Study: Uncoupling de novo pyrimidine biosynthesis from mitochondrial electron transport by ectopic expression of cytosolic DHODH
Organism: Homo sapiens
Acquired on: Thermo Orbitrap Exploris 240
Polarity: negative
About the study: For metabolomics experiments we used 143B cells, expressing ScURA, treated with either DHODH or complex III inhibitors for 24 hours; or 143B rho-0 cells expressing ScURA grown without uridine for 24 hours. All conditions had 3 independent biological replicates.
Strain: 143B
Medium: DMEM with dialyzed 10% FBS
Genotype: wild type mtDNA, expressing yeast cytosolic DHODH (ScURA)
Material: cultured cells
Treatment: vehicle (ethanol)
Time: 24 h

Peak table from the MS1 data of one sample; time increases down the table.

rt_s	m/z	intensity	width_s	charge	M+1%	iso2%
876	653.792	3.2e5	6	-	-	-
877	226.862	1.1e6	21	-	-	-
877	508.836	1.1e6	18	-	-	-
877	638.778	9.6e5	14	-	-	-
877	334.882	8.7e5	17	-	-	-
877	845.392	8.4e5	14	-	-	-
877	536.813	8.2e5	18	-	-	-
877	692.781	7.4e5	18	-	-	-
877	642.777	6.3e5	18	-	-	-
877	778.749	5.3e5	9	-	-	-
877	167.961	4.2e5	7	-	-	-
877	532.814	3.1e5	7	-	-	-
878	387.878	1.3e6	11	-	-	-
878	164.964	1.2e6	19	-	-	-
878	296.908	9.7e5	19	-	-	-
878	364.877	9.4e5	27	-	-	-
878	552.810	8.2e5	6	-	-	-
878	228.925	7.6e5	8	-	-	-
878	185.971	5.9e5	24	-	-	-
878	711.755	5.2e5	6	-	-	-
878	323.905	4.9e5	16	-	-	-
879	189.943	1.1e6	15	-	-	-
879	662.774	6.5e5	7	-	-	-
879	298.906	6.0e5	27	-	-	-
879	286.891	3.0e5	7	-	-	-
879	641.780	2.4e5	6	-	-	-
880	587.797	8.7e5	7	-	-	-
880	534.815	4.1e5	6	-	-	-
880	558.795	4.0e5	6	-	-	-
881	693.761	1.4e6	7	-	-	-
881	779.730	1.0e6	7	-	-	-
881	461.836	1.0e6	7	-	-	-
881	799.725	8.1e5	6	-	-	-
881	688.764	5.4e5	7	-	-	-
882	640.779	1.4e6	7	-	-	-
882	726.748	1.1e6	8	-	-	-
882	746.743	1.1e6	7	-	-	-
882	734.735	1.0e6	7	1	21	-
882	409.356	6.4e5	9	-	-	-
882	609.792	5.4e5	7	-	-	-
882	124.002	1.8e5	9	-	-	-
883	567.801	1.3e6	7	-	-	-
883	342.882	1.2e6	6	-	-	-
883	302.891	6.6e5	8	-	-	-
883	832.712	5.7e5	7	-	-	-
883	376.370	4.0e5	7	-	-	-
883	787.716	3.4e5	4	-	-	-
883	542.802	2.6e5	4	-	-	-
884	681.752	8.9e5	5	-	-	-
884	648.767	8.6e5	5	-	-	-
884	575.788	7.9e5	6	-	-	-
884	595.784	7.2e5	6	-	-	-
884	469.824	6.1e5	7	-	-	-
884	636.757	4.6e5	6	-	-	-
884	668.763	4.1e5	8	-	-	-
884	401.850	3.0e5	6	-	-	-
885	383.855	1.1e6	6	-	-	-
885	328.888	9.6e5	7	-	-	-
885	701.748	7.3e5	7	-	-	-
885	500.824	5.3e5	9	-	-	-
885	689.739	4.9e5	7	-	-	-
885	540.778	3.9e5	5	-	-	-
885	603.771	3.9e5	5	-	-	-
885	754.732	3.9e5	4	-	-	-
885	742.722	3.6e5	5	-	-	-
885	496.827	2.9e5	5	-	-	-
885	394.859	2.1e5	7	-	-	-
886	156.952	1.5e6	5	-	-	-
886	363.859	1.4e6	7	-	-	-
886	644.744	1.1e6	7	-	-	-
886	424.828	1.1e6	7	1	28	-
886	180.932	7.4e5	11	-	-	-
886	856.673	7.4e5	5	-	-	-
886	750.709	6.7e5	6	-	-	-
886	583.775	4.8e5	4	-	-	-
886	391.842	4.1e5	7	-	-	-
886	474.806	3.6e5	8	-	-	-
886	709.736	3.5e5	5	-	-	-
886	697.727	2.7e5	4	-	-	-
886	611.758	2.6e5	5	-	-	-
886	700.710	2.2e5	6	-	-	-
886	446.823	2.2e5	9	-	-	-
886	552.787	1.9e5	9	-	-	-
886	286.896	1.8e5	7	-	-	-
887	578.772	1.1e6	7	-	-	-
887	371.846	9.2e5	7	-	-	-
887	516.798	4.9e5	7	-	-	-
887	872.647	3.8e5	4	-	-	-
887	477.811	3.6e5	6	-	-	-
887	288.896	3.6e5	9	-	-	-
887	300.872	3.1e5	7	-	-	-
887	652.732	2.9e5	6	-	-	-
887	705.714	2.7e5	4	-	-	-
887	380.851	2.5e5	11	-	-	-
887	486.815	2.4e5	7	-	-	-
887	340.858	1.3e5	11	-	-	-
887	434.813	8.0e5	7	-	-	-
887	660.718	7.2e5	7	1	32	-
887	594.747	6.4e5	7	-	-	-
887	766.682	5.4e5	7	-	-	-
887	485.798	3.8e5	6	-	-	-
887	379.833	3.4e5	9	-	-	-
887	596.744	1.6e5	5	-	-	-
888	222.924	6.4e5	8	-	-	-
888	60.987	6.0e5	5	-	-	-
888	532.772	5.3e5	7	-	-	-
888	676.692	4.1e5	9	-	-	-
888	493.785	4.0e5	7	-	-	-
888	441.801	3.6e5	5	-	-	-
888	782.656	3.1e5	8	-	-	-
888	490.780	2.9e5	9	-	-	-
888	556.752	2.9e5	6	-	-	-
888	410.833	2.5e5	6	-	-	-
888	158.950	2.3e5	14	-	-	-
888	721.688	2.3e5	4	-	-	-
888	615.723	2.1e5	8	-	-	-
888	638.736	2.0e5	11	-	-	-
888	388.851	1.7e5	7	-	-	-
888	358.869	1.3e5	15	-	-	-
889	554.754	1.3e6	7	-	-	-
889	488.782	1.2e6	10	-	-	-
889	274.887	5.9e5	18	-	-	-
889	384.815	5.9e5	9	-	-	-
889	450.787	5.5e5	11	-	-	-
889	440.802	5.5e5	6	-	-	-
889	304.870	4.3e5	11	-	-	-
889	234.894	3.8e5	20	-	-	-
889	141.974	3.2e5	10	-	-	-
889	501.771	3.1e5	6	-	-	-
889	184.929	3.0e5	21	-	-	-
889	607.736	2.7e5	4	-	-	-
889	654.710	2.6e5	9	-	-	-
889	202.940	2.5e5	11	-	-	-
889	399.829	2.2e5	5	-	-	-
889	668.705	2.0e5	14	-	-	-
889	161.958	1.7e5	15	-	-	-
889	729.674	1.6e5	6	-	-	-
890	504.756	7.4e5	7	-	-	-
890	570.728	6.5e5	13	-	-	-
890	238.859	6.0e5	9	-	-	-
890	344.861	5.5e5	9	-	-	-
890	226.863	4.5e5	10	-	-	-
890	692.666	3.4e5	10	-	-	-
890	798.630	2.6e5	13	-	-	-
890	623.710	2.3e5	11	-	-	-
890	426.807	2.1e5	12	-	-	-
890	314.880	1.8e5	9	-	-	-
890	387.820	1.3e5	12	-	-	-
891	140.940	6.0e5	13	-	-	-
891	252.905	3.6e5	16	-	-	-
891	74.968	3.2e5	15	-	-	-
891	610.720	3.0e5	9	-	-	-
891	400.789	2.9e5	11	-	-	-
891	238.898	2.3e5	10	-	-	-
891	442.781	2.2e5	7	-	-	-
891	396.825	2.1e5	16	-	-	-
891	322.842	1.6e5	10	-	-	-
892	464.763	1.3e6	11	-	-	-
892	358.799	1.1e6	9	-	-	-
892	194.908	1.1e6	13	-	-	-
892	118.958	6.2e5	17	-	-	-
892	320.844	5.1e5	9	-	-	-
892	466.761	3.8e5	10	-	-	-
892	548.746	3.6e5	9	-	-	-
892	482.735	2.7e5	7	-	-	-
892	708.640	2.4e5	4	-	-	-
892	156.914	2.3e5	11	-	-	-
892	626.694	2.1e5	10	-	-	-
892	84.009	2.1e5	6	-	-	-
892	360.835	1.9e5	10	-	-	-
893	198.905	1.4e6	11	-	-	-
893	154.915	1.3e6	10	-	-	-
893	398.791	1.1e6	9	-	-	-
893	278.852	7.5e5	9	-	-	-
893	344.823	6.8e5	10	-	-	-
893	97.984	4.0e5	16	-	-	-
893	564.720	4.0e5	10	-	-	-
893	216.916	3.6e5	10	-	-	-
893	586.702	3.3e5	14	-	-	-
893	172.926	2.9e5	14	-	-	-
893	360.797	2.8e5	8	-	-	-
893	506.754	2.8e5	8	-	-	-
893	404.825	2.4e5	8	-	-	-
893	250.869	2.4e5	12	-	-	-
893	119.002	2.0e5	14	-	-	-
893	602.676	1.8e5	7	-	-	-
893	588.700	1.6e5	6	-	-	-
893	262.884	1.6e5	12	-	-	-
893	374.773	1.4e5	7	-	-	-
894	212.913	1.1e6	14	-	-	-
894	480.737	7.0e5	8	-	-	-
894	292.828	4.5e5	8	-	-	-
894	200.903	3.5e5	12	-	-	-
894	290.861	3.3e5	13	-	-	-
894	414.765	2.6e5	11	-	-	-
894	420.799	1.8e5	8	-	-	-
894	356.832	1.8e5	9	-	-	-
894	412.798	1.4e5	6	-	-	-
894	395.807	1.4e5	7	-	-	-
894	652.693	1.2e5	8	-	-	-
895	336.818	2.4e5	8	-	-	-
895	572.726	1.8e5	16	-	-	-
895	631.696	1.1e5	7	-	-	-
896	162.948	2.7e5	14	-	-	-
896	520.730	2.2e5	15	-	-	-
896	214.911	1.4e5	6	-	-	-
896	694.664	1.3e5	8	-	-	-
896	102.056	1.2e5	5	-	-	-
897	224.166	2.2e5	24	-	-	-
897	456.776	1.9e5	12	-	-	-
897	260.885	1.3e5	4	-	-	-
897	157.087	9.9e4	7	-	-	-
898	128.997	1.9e5	16	-	-	-
898	117.019	1.4e5	26	-	-	-
898	478.770	1.2e5	12	-	-	-
899	297.243	1.6e5	10	-	-	-
899	269.249	1.2e5	14	-	-	-
899	830.580	1.1e5	9	-	-	-
900	449.788	2.9e5	7	-	-	-
900	485.798	1.7e5	16	-	-	-
901	607.736	1.7e5	7	-	-	-
902	379.833	1.9e5	5	-	-	-
903	371.846	3.4e5	7	-	-	-
903	340.858	1.4e5	12	-	-	-
903	519.766	1.4e5	10	-	-	-
904	456.834	1.0e6	16	-	-	-
904	312.914	8.9e5	4	-	-	-
904	538.780	6.1e5	12	-	-	-
904	644.744	4.8e5	9	-	-	-
904	424.828	3.9e5	11	-	-	-
904	363.859	3.8e5	16	-	-	-
904	578.772	3.4e5	9	-	-	-
904	328.888	1.8e5	10	-	-	-
905	511.779	2.2e5	9	-	-	-
905	652.731	1.5e5	8	-	-	-
906	477.811	2.5e5	6	-	-	-
906	425.811	1.1e5	7	-	-	-
907	156.946	6.7e5	23	-	-	-
907	417.824	3.0e5	6	-	-	-
907	591.762	2.8e5	10	-	-	-
907	568.761	1.3e5	7	-	-	-
907	502.789	1.1e5	11	-	-	-
908	470.806	1.7e5	10	-	-	-
908	548.787	1.7e5	7	-	-	-
908	500.824	1.1e5	7	-	-	-
908	590.743	1.1e5	8	-	-	-
909	662.739	1.9e5	16	-	-	-
909	583.775	1.9e5	21	-	-	-
909	450.810	1.7e5	11	-	-	-
909	656.753	1.5e5	12	-	-	-
909	872.647	1.4e5	6	-	-	-
909	157.087	1.3e5	9	-	-	-
909	684.736	1.0e5	7	-	-	-
910	503.792	2.8e5	10	-	-	-
910	383.855	2.4e5	21	-	-	-
910	742.721	2.3e5	6	-	-	-
910	575.788	2.0e5	8	-	-	-
910	682.735	1.7e5	13	-	-	-
910	611.758	1.6e5	8	-	-	-
911	603.772	2.2e5	10	-	-	-
911	840.699	2.1e5	24	-	-	-
911	567.801	2.1e5	14	-	-	-
911	821.686	2.0e5	7	-	-	-
911	418.840	1.3e5	9	-	-	-
912	522.806	6.5e5	13	-	-	-
912	562.798	3.8e5	16	-	-	-
912	116.929	3.3e5	22	-	-	-
912	348.868	2.7e5	7	-	-	-
912	417.843	1.8e5	10	-	-	-
912	234.936	1.5e5	9	-	-	-
912	469.824	1.5e5	7	-	-	-
912	60.980	1.4e5	8	-	-	-
912	98.967	1.3e5	23	-	-	-
912	643.761	1.0e5	7	-	-	-
913	408.854	6.8e5	15	-	-	-
913	628.770	6.0e5	14	-	-	-
913	355.872	6.0e5	20	-	-	-
913	546.824	3.5e5	16	-	-	-
913	82.030	1.3e5	25	-	-	-
914	681.752	2.5e5	7	-	-	-
914	693.762	1.8e5	11	-	-	-
914	529.810	1.5e5	22	-	-	-
915	375.868	6.3e5	15	-	-	-
915	707.733	1.7e5	7	-	-	-
916	294.904	8.8e5	23	-	-	-
916	440.860	7.6e5	16	-	-	-
916	80.012	7.0e5	14	-	-	-
916	620.783	2.7e5	16	-	-	-
916	94.990	2.2e5	60	-	-	-
916	768.703	1.8e5	7	-	-	-
916	202.953	1.4e5	7	-	-	-
917	367.881	6.7e5	16	-	-	-
917	454.832	4.2e5	18	-	-	-
917	699.747	2.4e5	17	-	-	-
917	566.782	2.2e5	13	-	-	-
917	727.730	2.0e5	9	-	-	-
917	638.778	1.4e5	13	-	-	-
917	131.071	1.4e5	27	-	-	-
917	426.849	5.3e5	11	-	-	-
917	612.796	5.1e5	13	-	-	-
917	487.818	4.8e5	15	-	-	-
917	373.867	4.6e5	11	-	-	-
917	499.827	2.1e5	12	-	-	-
917	587.798	1.8e5	9	-	-	-
917	199.000	1.7e5	19	-	-	-
918	601.770	2.6e5	21	-	-	-
918	558.795	2.6e5	17	-	-	-
918	87.009	2.4e5	23	-	-	-
918	658.752	2.2e5	28	-	-	-
918	673.765	2.2e5	14	-	-	-
918	568.784	2.1e5	14	-	-	-
918	184.961	1.9e5	44	-	-	-
918	552.810	1.9e5	9	-	-	-
918	84.009	1.7e5	15	-	-	-
918	824.725	1.5e5	15	-	-	-
918	559.814	1.5e5	8	-	-	-
919	347.885	5.8e5	9	-	-	-
919	434.836	5.2e5	21	-	-	-
919	654.752	2.9e5	12	-	-	-
919	521.823	2.4e5	4	-	-	-
919	427.832	2.3e5	12	-	-	-
919	613.779	2.1e5	20	-	-	-
919	642.777	1.5e5	18	-	-	-
919	500.823	1.2e5	7	-	-	-
919	102.064	9.1e4	9	-	-	-
920	506.832	5.0e5	12	-	-	-
920	446.845	4.8e5	7	-	-	-
920	393.863	4.6e5	16	-	-	-
920	78.959	3.0e5	7	-	-	-
920	593.783	2.8e5	16	-	-	-
920	646.764	2.7e5	13	-	-	-
920	342.882	2.4e5	7	-	-	-
920	639.760	2.2e5	7	-	-	-
920	472.827	1.7e5	11	-	-	-
920	760.716	1.5e5	9	-	-	-
920	578.773	1.3e5	5	-	-	-
920	335.876	1.2e5	14	-	-	-
921	442.823	3.2e5	34	-	-	-
921	521.787	3.0e5	4	-	-	-
921	503.792	2.5e5	11	-	-	-
921	619.764	2.2e5	11	-	-	-
921	419.845	1.9e5	15	-	-	-
921	701.748	1.9e5	13	-	-	-
921	718.761	1.6e5	4	-	-	-
921	635.774	1.6e5	6	-	-	-
922	479.831	3.6e5	13	-	-	-
922	340.881	3.4e5	19	-	-	-
922	586.778	2.6e5	9	-	-	-
922	525.809	1.8e5	17	-	-	-
922	94.993	1.3e5	9	-	-	-
923	430.849	4.2e5	19	-	-	-
923	470.841	3.9e5	23	-	-	-
923	495.805	3.5e5	14	-	-	-
923	381.854	3.3e5	26	-	-	-
923	507.814	2.8e5	13	-	-	-
923	399.848	2.1e5	21	-	-	-
923	297.244	2.1e5	32	-	-	-
923	734.735	2.1e5	23	-	-	-
923	128.997	1.4e5	30	-	-	-
923	544.812	1.3e5	7	-	-	-
923	213.186	1.1e5	10	-	-	-
923	157.087	9.7e4	6	-	-	-
924	536.813	4.2e5	10	-	-	-
924	194.906	4.0e5	4	-	-	-
924	513.800	2.5e5	18	-	-	-
924	621.766	1.9e5	20	-	-	-
925	462.819	3.3e5	11	-	-	-
925	505.813	3.0e5	12	-	-	-
925	664.759	1.9e5	15	-	-	-
925	435.818	1.1e5	6	-	-	-
926	401.850	7.3e5	16	-	-	-
926	608.772	1.4e5	9	-	-	-
927	409.837	3.3e5	12	-	-	-
927	342.895	3.2e5	37	-	-	-
927	533.796	2.8e5	11	-	-	-
927	415.822	1.7e5	21	-	-	-
927	287.899	1.3e5	14	-	-	-
928	60.986	4.9e5	6	-	-	-
928	559.777	1.3e5	8	-	-	-
928	320.885	1.2e5	6	-	-	-
929	60.991	1.4e6	7	-	-	-
929	468.805	3.0e5	22	-	-	-
929	552.787	2.8e5	25	-	-	-
929	346.866	2.3e5	24	-	-	-
930	364.877	4.7e5	14	-	-	-
930	574.769	2.8e5	32	-	-	-
930	407.835	2.4e5	17	-	-	-
930	680.734	2.1e5	17	-	-	-
930	452.831	1.7e5	19	-	-	-
931	171.139	4.1e5	20	-	-	-
931	480.814	2.5e5	14	-	-	-
931	389.841	1.9e5	13	-	-	-
931	404.869	1.8e5	34	-	-	-
931	549.770	1.4e5	17	-	-	-
931	156.952	1.3e5	8	-	-	-
932	78.959	3.7e5	25	-	-	-
932	249.885	1.7e5	15	-	-	-
932	424.829	1.6e5	12	-	-	-
932	475.807	1.2e5	9	-	-	-
933	253.217	2.7e5	23	-	-	-
